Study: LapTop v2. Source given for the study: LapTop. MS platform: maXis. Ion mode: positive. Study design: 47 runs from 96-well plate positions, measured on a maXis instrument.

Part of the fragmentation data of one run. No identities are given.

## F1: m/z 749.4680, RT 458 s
107.0905=244
123.0821=269
131.0861=236
198.9767=253
207.1086=232
249.1112=216
273.2265=232
333.2607=216
397.1769=336
421.2445=216
422.1564=220
437.2012=323
459.3583=216
478.2895=274
490.2974=224
491.3035=232
492.3735=220
505.3623=232
559.3972=253
585.4270=323
604.9655=253
629.4562=750
630.4562=588
631.4785=294
664.9282=274
685.4760=311
725.1725=232
745.4984=253
745.5833=282
746.5215=327
746.5734=269
747.5028=999

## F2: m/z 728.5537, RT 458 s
95.0850=575
151.1115=716
167.1147=515
171.0998=696
203.0138=535
203.1051=525
219.1170=595
320.2205=626
327.1575=525
365.1421=606
372.0380=797
401.2614=575
402.2289=585
407.3108=595
429.2668=535
447.2687=535
457.2426=545
469.1400=535
474.8600=525
531.3185=857
582.3926=616
591.4641=616
660.4905=636
664.9396=818
665.5026=606
672.4332=545
724.4708=726
724.4904=969
725.4948=999
725.5827=818
725.6445=706
725.8248=666
726.4774=929

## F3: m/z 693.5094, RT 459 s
75.9859=116
89.9687=128
109.1036=132
125.0953=195
126.0993=132
158.9599=108
171.1101=210
174.1435=146
211.0921=572
227.1255=317
249.1102=114
293.2191=104
308.3023=110
313.2601=165
383.2068=122
407.2308=116
417.2329=124
435.2682=124
435.2988=130
437.2145=407
438.2175=319
448.2301=112
483.3688=208
484.3586=138
505.3466=999
506.3501=266
507.3681=134
575.3940=120
592.3783=150
633.5410=122
667.4686=120
690.4554=236
690.4761=250
690.5328=112
690.6277=108
691.4742=720

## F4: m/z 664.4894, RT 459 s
133.1044=161
207.0571=161
211.0936=226
237.0639=189
265.1411=313
267.1560=326
277.1387=177
279.2049=164
301.6694=189
314.2596=177
333.1544=164
335.3294=158
337.2585=167
343.1526=164
358.2713=177
363.2653=158
365.1241=248
393.2056=183
428.2867=177
434.7679=202
466.7911=223
517.3980=155
533.2724=167
547.3767=177
607.4024=245
624.5039=161
643.5406=161
660.4905=350
661.3503=518
661.4739=999
661.5580=189
661.5660=183
662.3574=323
662.4667=999

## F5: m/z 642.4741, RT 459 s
109.1056=208
109.9860=208
188.0974=232
205.0902=208
216.0927=245
241.0684=212
266.1142=208
276.1596=245
315.1662=237
317.1734=999
329.2123=204
331.1983=232
345.2138=204
347.2204=253
360.2237=204
366.2687=249
395.3677=208
402.2856=200
428.7354=228
473.4356=245
474.2707=261
510.4511=342
527.3617=237
533.9109=204
585.1647=204
586.4228=208
611.6994=216
614.6638=208
639.4369=359
639.4864=334
639.5324=245
640.4482=342

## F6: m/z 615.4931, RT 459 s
108.0695=359
141.1513=288
149.0991=294
165.1617=339
180.1433=294
188.1601=314
191.0654=294
207.0971=365
211.0891=410
235.1298=365
243.1805=294
263.1866=301
267.8721=294
315.2297=301
317.1743=531
318.1705=327
319.2106=512
319.2390=294
331.8283=384
333.1716=320
336.2222=333
346.2317=307
348.2067=288
362.2349=307
390.1814=294
401.2174=288
423.3297=314
425.2590=365
434.3658=307
452.2555=327
475.3453=307
541.4281=294
542.3758=327
543.8309=294
579.3969=346
613.4196=999

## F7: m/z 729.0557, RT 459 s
149.0554=178
159.1103=178
173.0064=181
227.1277=267
239.1628=185
267.1598=178
287.1320=209
317.2135=281
329.2385=222
335.1729=202
377.1876=260
397.2798=192
403.2514=192
407.3188=185
419.2319=192
433.3510=188
439.3561=205
445.2544=192
457.2633=209
465.2298=178
483.3636=192
485.4088=181
595.2664=274
604.0266=236
639.5414=185
642.4117=520
659.4730=178
664.4478=236
664.9522=507
703.4305=192
715.5228=199
725.4979=383
725.5734=349
726.4680=185
726.5908=233
727.4997=999

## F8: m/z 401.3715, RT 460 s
91.0521=688
95.0858=289
105.0693=796
107.0488=346
109.1007=556
115.0559=293
119.0867=560
129.0704=350
131.0860=539
133.0677=335
134.1134=310
142.0797=303
145.0999=774
157.1006=550
159.1143=592
161.0954=589
163.1116=296
163.1525=296
169.1037=357
172.1157=282
173.1318=507
175.1116=935
183.1171=378
185.1318=321
189.1625=278
191.1808=350
211.1450=410
213.1633=285
217.1506=328
229.1551=318
253.1935=293
271.2414=282
325.2826=278
365.3190=956
383.3322=999
384.3307=325

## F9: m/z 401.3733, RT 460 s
95.0846=342
105.0707=410
107.0851=550
109.1007=518
117.0714=246
119.0857=337
121.0638=280
121.1027=306
128.0590=246
131.0861=374
133.1024=467
135.0825=424
143.0874=310
145.1031=290
147.1147=394
157.0997=957
159.1146=515
161.0956=374
161.1316=310
163.1112=461
169.1009=242
173.1361=237
175.1102=999
176.1191=297
183.1165=297
185.1320=324
189.1279=258
193.1943=324
199.1482=374
217.1593=223
225.1626=404
247.2421=287
341.2837=278
365.3247=315
383.3271=383
384.3317=394

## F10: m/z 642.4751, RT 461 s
81.0961=179
128.1410=182
169.0873=182
193.1188=213
209.0852=192
210.1187=202
243.1217=182
261.1085=219
263.1932=199
278.1428=213
283.2602=192
313.2769=260
317.1709=999
318.1725=189
328.1980=186
377.2072=202
387.1668=338
434.3620=236
446.2581=199
477.3131=250
478.3273=216
525.2850=186
526.4134=199
571.4075=186
577.4048=182
584.3762=314
589.3334=192
597.3889=209
608.1687=186
609.4666=199
612.3492=192
639.4392=672
639.5427=182
640.4117=422
640.4569=236
640.5010=344

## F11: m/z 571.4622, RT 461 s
99.0542=329
133.0769=281
137.0076=257
157.1051=293
171.0842=335
172.8784=263
198.7945=317
205.1413=305
210.1331=281
233.1211=305
235.0578=335
254.2186=269
261.1197=299
263.1319=305
269.2148=305
287.1480=532
300.0656=287
303.1566=257
317.1669=999
318.1725=299
319.1895=275
333.1727=257
365.3200=263
371.3710=269
375.2400=275
408.6887=305
413.2925=263
416.1516=299
418.3247=275
427.3127=287
507.3535=287
529.4315=311
568.4052=377
569.2894=275
569.4117=616
569.4988=293

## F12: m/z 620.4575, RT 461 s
105.0745=135
166.0934=163
182.1185=135
184.0801=142
195.1080=132
223.0980=147
251.1256=130
313.2781=142
337.2332=221
341.8685=127
347.2459=183
348.2113=127
349.1589=127
349.2441=127
361.1379=130
363.2111=160
413.7050=158
415.2790=323
421.2949=211
473.3188=168
496.1005=163
591.7400=132
611.7003=130
613.2747=150
617.4398=999
617.6691=147
618.4401=684
618.5116=196
618.7104=127
618.9277=198

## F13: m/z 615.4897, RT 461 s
119.0844=293
167.1484=367
173.0772=310
215.1846=299
235.0202=299
277.1529=287
281.1389=281
288.1170=304
289.1778=505
295.8403=281
303.1046=287
317.1677=712
329.2451=666
330.1715=339
330.2004=339
330.2478=528
331.1551=293
333.1758=924
347.2206=379
349.1947=310
355.2742=321
359.2113=826
359.2685=356
361.1954=666
401.9709=304
415.2815=603
451.4104=327
461.3766=339
477.3494=339
483.2647=321
511.4314=281
533.3784=281
588.8894=327
597.4034=281
602.0151=327
613.4244=999

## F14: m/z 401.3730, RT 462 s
91.0548=301
95.0868=720
96.0875=342
107.0861=646
109.1008=485
117.0708=602
119.0855=331
121.0635=272
121.1020=364
129.0698=356
133.1028=349
143.0837=353
145.0988=408
147.0780=275
157.0996=999
159.1162=400
161.0983=698
163.1137=294
169.0994=279
171.1193=463
173.1348=525
175.1111=992
177.1276=489
191.1404=279
191.1828=338
197.1306=297
211.1495=287
212.1581=481
213.1714=309
227.1812=297
239.1755=360
253.1893=514
271.2091=411
341.2748=331
365.3181=514
383.3320=874

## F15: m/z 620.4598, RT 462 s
137.1364=136
151.1069=134
213.0781=131
219.0467=155
227.1700=155
245.2661=144
266.1147=144
277.1371=139
293.2162=170
305.2101=144
337.2158=149
337.3431=131
342.1410=131
347.1974=152
361.2031=160
364.2437=134
397.3808=144
407.3194=136
475.2117=147
491.9419=136
505.3284=142
532.8601=157
551.2489=142
551.3824=139
561.3845=147
579.8336=152
588.0989=136
600.4359=176
605.4849=136
615.4982=134
617.4385=999
617.5233=191
617.7846=139
618.0317=136
618.4401=661
618.9065=239

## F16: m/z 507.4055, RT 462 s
95.0677=228
121.1091=217
145.0982=259
151.8411=207
155.1473=233
163.1470=207
165.0930=197
181.0808=274
187.0056=238
189.0042=269
195.0998=342
196.0916=197
197.0741=223
200.1259=233
204.8457=238
217.1232=212
229.1435=238
237.1072=223
241.9977=254
251.1256=611
257.2511=207
263.1451=238
301.2104=248
314.2778=378
328.6776=228
333.3629=269
352.2824=228
356.7229=207
396.4565=207
417.2643=264
418.8174=202
436.3374=233
439.3416=248
449.3430=212
505.3565=999
505.3688=689

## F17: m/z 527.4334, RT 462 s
68.9873=519
125.0986=847
136.1247=670
138.0525=557
151.0751=784
152.0789=557
153.1253=658
155.1399=607
163.1188=620
166.9995=620
176.1042=658
177.0529=632
187.1498=670
195.1054=557
205.0792=519
227.1325=658
228.1542=582
228.1902=632
249.1869=632
250.0541=835
250.2648=582
265.1391=582
272.2285=544
329.2150=607
341.3286=620
346.2434=557
400.0439=658
466.3710=569
479.0124=645
491.3731=544
509.3653=607
511.4139=721
519.9713=658
524.8605=772
525.2446=569
525.3671=999

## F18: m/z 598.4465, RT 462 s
94.0988=238
95.0852=229
109.1037=233
139.0825=221
204.1348=209
217.0793=344
309.1344=209
317.1758=430
329.2483=254
342.2086=217
345.1194=217
347.2209=217
396.7495=221
401.2272=414
427.3537=217
484.3485=209
505.3341=238
521.7594=254
539.3383=303
561.3578=344
579.1442=209
594.5010=213
594.8711=225
595.4138=999
595.4770=377
596.3932=532
596.4322=385

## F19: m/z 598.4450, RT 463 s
114.0906=377
137.1428=255
163.1188=343
255.1711=269
275.1710=255
285.2924=264
299.1687=274
317.1657=563
319.1829=392
341.2155=362
363.2969=333
389.2518=264
409.3529=255
420.1412=284
444.4416=264
501.4215=289
502.5220=274
505.5757=264
528.8101=255
531.3643=343
533.3942=357
539.3661=279
573.1608=269
594.7922=269
595.3961=680
595.4344=999
596.4235=759

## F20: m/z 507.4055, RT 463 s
99.0524=278
105.0676=260
109.0768=254
129.1652=303
145.8874=315
154.0965=242
161.0905=230
162.2007=266
187.0737=236
188.0459=260
195.1008=648
195.1249=278
200.1091=285
207.0689=303
223.0914=339
233.1099=242
251.1264=406
256.1408=248
313.2714=381
321.2396=272
324.2619=236
327.2788=454
329.1826=254
338.1508=297
381.1884=248
405.3154=260
424.9647=248
434.3667=297
458.3240=248
466.3239=254
467.3551=266
485.3703=315
500.3223=285
505.3494=854
505.3829=999
505.4729=327

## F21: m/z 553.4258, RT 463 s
211.0944=93
267.1207=34
317.1646=24
341.3039=24
386.3561=23
415.2784=36
489.7036=24
545.4099=21
550.3798=89
550.8446=24
551.3911=999

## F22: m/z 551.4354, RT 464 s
112.8788=121
124.0261=129
150.9698=124
160.0401=146
165.1621=126
181.0870=129
200.1541=136
208.8785=121
211.0950=351
212.0953=178
216.7894=126
239.1254=151
243.0259=153
265.9655=126
326.7123=151
341.2991=185
342.3177=133
356.3963=131
371.2451=129
416.2903=136
432.7242=141
463.5368=129
519.4184=153
519.4501=139
548.3770=185
549.3756=999

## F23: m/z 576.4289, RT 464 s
123.1176=164
149.1303=186
152.8647=186
168.1605=154
211.0906=189
232.1212=177
233.0714=403
233.1132=303
261.1104=164
265.1425=164
276.2428=158
291.0988=154
295.1661=208
299.1719=164
317.1682=362
319.1661=170
319.7906=161
333.1726=167
412.9253=189
430.5209=167
433.6542=180
437.7885=161
439.2543=164
481.4267=192
507.3587=526
532.5344=161
537.3564=173
547.5436=161
562.2991=214
573.3804=999
574.3982=832
574.4863=249

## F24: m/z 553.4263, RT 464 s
211.0939=106
550.3759=51
550.6206=34
551.3911=999

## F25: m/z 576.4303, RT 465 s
177.1352=115
191.1427=139
224.1322=120
233.0736=230
233.1090=166
261.2454=137
263.1323=124
290.1089=124
307.1553=142
307.1835=124
317.1786=156
319.1861=176
320.1978=137
321.1686=342
342.3067=171
355.2747=129
359.2702=156
363.2994=129
442.3104=132
454.4116=127
473.8561=117
500.6515=139
507.3719=166
509.1232=127
546.3066=120
550.7124=132
560.4240=151
572.9257=137
573.1685=117
573.3767=645
573.4116=999
574.4143=447
574.7168=178

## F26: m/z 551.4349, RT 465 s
153.0920=275
173.1298=275
174.9925=280
205.0907=322
330.2081=301
341.3258=418
345.3672=280
379.2419=280
413.2729=280
427.2964=317
445.5365=312
447.2885=439
487.3087=412
508.8002=291
543.4091=291
545.4679=307
546.0231=307
548.4022=375
549.3800=999

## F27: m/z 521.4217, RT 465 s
79.9969=189
119.0868=161
133.1001=139
147.0378=129
149.0023=126
152.0642=145
170.1235=123
177.0027=164
184.9880=129
197.0742=145
209.1144=760
212.1793=132
223.0529=151
233.1555=151
239.2033=136
249.0144=183
252.8986=170
262.2363=139
263.2419=120
265.1409=148
268.1852=148
277.1691=148
293.2163=151
313.2766=183
323.0706=132
346.1141=132
347.2100=142
415.2764=123
424.4156=129
501.4398=167
502.3794=132
516.8157=126
517.8380=164
518.9835=151
519.3699=999

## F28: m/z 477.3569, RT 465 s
52.9281=101
90.1217=88
97.0655=88
101.0634=81
105.0665=175
107.0512=73
107.0798=90
108.0553=73
110.1073=72
119.0846=81
125.0592=176
133.0611=99
149.0023=138
153.0512=178
153.0787=97
155.0780=88
160.1231=99
173.1088=79
189.0125=92
207.0718=86
217.2171=75
219.0998=81
223.8971=75
233.1099=77
253.0662=75
277.1161=73
285.2588=73
305.1707=99
311.2429=73
322.7133=88
365.1923=103
365.2274=92
417.2986=121
443.3440=77
475.3746=127
477.3529=999

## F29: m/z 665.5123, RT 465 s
138.1017=124
142.0982=124
161.1035=133
164.9143=111
183.0965=160
183.9077=124
194.9833=120
215.1424=111
252.0834=109
274.1053=107
306.2255=107
307.1866=118
322.1741=107
351.1994=147
353.2338=137
407.2445=177
409.2221=166
419.3672=128
448.6564=109
455.3666=166
463.3442=122
465.8131=107
475.3420=114
507.3542=130
512.1609=118
516.4000=107
530.3020=128
537.4329=107
549.3785=122
563.4057=114
581.9379=109
598.4157=126
631.4769=118
662.4026=133
662.4525=254
663.4732=999

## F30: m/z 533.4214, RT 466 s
127.0785=433
139.0354=450
154.9960=366
177.9163=400
199.0946=466
205.1587=416
221.1152=416
226.2192=425
226.9450=358
229.1131=358
229.1398=483
251.1295=366
262.1840=391
266.1532=450
291.1763=375
292.1884=391
309.2563=375
340.2842=416
347.2168=433
378.3086=375
392.3016=350
395.4746=425
405.3067=400
417.2962=375
430.3098=533
449.3045=366
474.4034=383
486.8558=350
487.3820=350
491.3468=450
492.3647=450
517.3892=375
531.3593=999
531.3994=683
531.7124=366
531.8798=366

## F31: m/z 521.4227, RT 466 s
111.0795=106
119.0822=143
133.1008=113
142.0814=110
149.1283=110
167.0712=108
169.1131=122
185.8813=101
197.1549=97
209.1093=200
210.1215=113
219.1877=147
263.1157=97
264.1909=99
267.9405=97
269.1234=106
278.1494=110
294.1325=108
320.7937=110
320.8614=117
327.2943=108
335.2604=166
339.2812=122
386.3963=131
403.2755=115
404.3264=101
413.1348=97
444.7428=147
446.4050=127
456.3161=108
459.8102=104
489.3644=101
506.5322=101
518.3887=138
519.3619=999
519.5535=99

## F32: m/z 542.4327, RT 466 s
115.1118=412
116.1193=268
144.0752=273
159.1380=283
171.0400=268
173.1546=999
185.1175=268
207.0743=309
214.1504=314
231.1916=721
233.1794=288
245.1412=257
249.1050=252
265.2003=263
273.1724=257
302.1497=273
303.9395=340
307.1512=309
313.1956=407
317.1714=366
329.2218=268
371.2358=597
383.3353=361
427.3067=252
429.2875=706
430.2740=422
445.3120=515
446.3147=268
475.3464=402
477.3546=257
488.3253=366
516.8375=263
519.3269=283
539.3902=345
539.8400=366
540.3885=701

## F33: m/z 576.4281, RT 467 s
109.1036=219
142.9407=207
202.1167=222
202.1760=226
205.1339=273
220.0630=222
222.0824=269
233.0883=226
235.1634=199
249.1075=312
257.1493=234
261.1614=219
269.1104=230
293.1295=211
301.1737=203
305.1368=258
305.1680=199
317.1688=554
318.1742=437
319.1524=383
319.1827=261
402.0487=238
443.3111=269
458.3446=203
513.3864=250
514.3721=199
515.3568=199
531.3777=261
531.4282=199
540.3633=211
560.4277=234
572.6534=269
573.3394=215
573.4133=999
574.4088=831
574.8807=324

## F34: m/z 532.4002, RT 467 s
75.0579=254
109.0983=249
154.1231=249
179.0664=313
215.1061=303
225.1330=293
226.9567=333
229.1790=353
233.1791=373
247.1320=244
249.1319=259
251.1260=999
252.7998=263
256.9554=263
263.1186=328
278.1822=244
307.3042=283
358.2785=308
408.2821=313
445.3211=249
466.9153=249
475.3420=249
475.3839=263
491.3659=577
506.8806=263
512.6680=522
516.4842=278
529.3875=770
530.0485=269
530.3973=313

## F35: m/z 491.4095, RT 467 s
103.9887=94
109.1021=118
119.0886=122
121.1087=122
122.9760=102
123.0290=89
130.0727=85
149.0917=115
151.1089=109
152.1201=83
155.1073=100
191.1834=85
217.1109=96
217.1314=98
227.1814=109
228.9533=85
233.1123=94
235.1289=999
236.1338=200
247.2345=94
249.1438=287
250.1446=120
256.9873=111
307.2206=91
316.7954=89
319.2707=91
349.1900=85
350.2800=137
404.2899=85
451.3168=102
452.3058=83
456.4387=83
460.8293=89
465.3053=98
488.8536=96
489.3530=590

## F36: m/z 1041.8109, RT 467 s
95.0849=366
112.0497=388
217.0816=359
225.9572=488
228.1866=359
265.1902=417
293.1643=582
321.1638=366
344.2251=366
357.2116=438
364.2161=352
389.2428=467
395.1578=359
425.2832=373
449.3250=359
453.2452=402
469.3979=359
477.2588=395
485.3593=496
488.2998=395
489.1747=352
559.3846=381
571.4602=373
575.3540=352
575.3955=474
575.5114=359
589.4255=719
592.4164=366
595.4038=546
597.3831=366
613.4135=496
619.4200=532
643.4845=410
766.5839=373
1039.6904=999
1039.7378=977

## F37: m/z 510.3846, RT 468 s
102.8542=201
116.0741=243
129.8233=201
226.9567=188
233.1426=214
261.2510=209
268.2072=239
282.2700=196
289.9590=248
341.2872=261
347.2645=222
363.2491=205
367.3309=192
371.2401=192
393.4125=196
421.2289=248
441.3442=248
443.3088=201
443.3465=209
444.3606=201
465.3397=196
467.3021=214
467.3468=474
467.3967=214
468.3464=201
468.3860=252
483.8499=188
491.3938=294
495.3426=196
507.3597=444
508.3231=214
508.3735=999

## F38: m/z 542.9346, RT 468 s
106.9581=216
115.1172=267
173.1529=783
185.1281=258
199.1252=271
199.2206=216
219.1697=262
239.2179=258
243.1771=245
272.2015=313
289.1740=368
291.1590=262
302.2116=203
311.2176=212
312.2307=220
314.1923=343
315.1376=199
315.1624=245
317.1704=491
330.2360=233
371.2420=284
371.2785=216
396.1348=203
399.3273=216
445.3253=216
473.3246=313
474.4002=241
491.4308=207
510.3471=999
510.8388=956
511.3470=254
524.5188=207
534.3562=220
539.3896=288
540.3737=262
541.3928=753

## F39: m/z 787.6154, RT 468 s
161.0954=367
165.0900=279
231.1745=240
270.3314=274
301.1434=382
335.1434=260
343.0823=240
359.2050=309
363.2112=250
375.1678=279
392.2065=279
393.2972=999
394.3024=583
397.1883=269
413.2597=671
414.2701=279
416.1550=240
424.3405=240
432.2957=260
461.2311=260
476.3252=274
485.2810=421
486.2931=279
487.2911=264
496.3123=299
519.3353=264
533.2725=353
543.3354=240
633.5103=309
743.5392=240
755.4205=377
784.5159=411
784.5789=382
785.0312=264
785.5468=847
786.0535=779

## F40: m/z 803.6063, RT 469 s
189.0159=45
301.1392=134
302.1424=25
413.2663=999
414.2688=219
415.2711=63
801.5592=26
